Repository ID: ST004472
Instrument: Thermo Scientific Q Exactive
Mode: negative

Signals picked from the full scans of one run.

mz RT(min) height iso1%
162.042 8.42 6.3e5 -
225.037 8.43 1.1e5 -
214.021 8.45 2.1e5 6
123.988 8.46 7.5e4 -
141.071 8.46 7.4e4 -
235.072 8.48 9.6e4 16
140.964 8.49 7.8e4 -
164.007 8.55 8.8e4 -
141.069 8.55 7.5e4 -
164.137 8.57 3.8e5 9
117.019 8.58 2.2e5 -
164.003 8.58 4.0e5 -
140.962 8.58 7.5e4 -
130.051 8.59 1.5e5 -
119.035 8.60 1.6e5 -
101.024 8.61 4.8e5 -
164.139 8.61 3.9e5 9
218.003 8.61 8.3e4 -
217.119 8.62 9.6e4 -
218.204 8.65 2.2e5 -
130.087 8.65 2.2e5 -
157.077 8.67 8.7e4 -
141.070 8.67 7.9e4 -
119.035 8.68 1.5e5 -
71.013 8.69 1.1e5 -
101.060 8.70 2.6e5 -
144.103 8.70 1.7e5 -
219.077 8.71 2.9e5 14
364.123 8.71 8.8e4 -
321.080 8.71 7.9e4 -
325.011 8.71 8.0e4 -
278.058 8.72 7.7e4 -
88.040 8.72 3.7e5 -
101.060 8.72 2.5e5 -
164.003 8.72 2.4e5 -
445.199 8.72 2.0e5 20
240.085 8.72 1.1e5 -
282.095 8.72 7.6e4 -
300.106 8.73 3.3e5 -
164.137 8.73 3.0e5 -
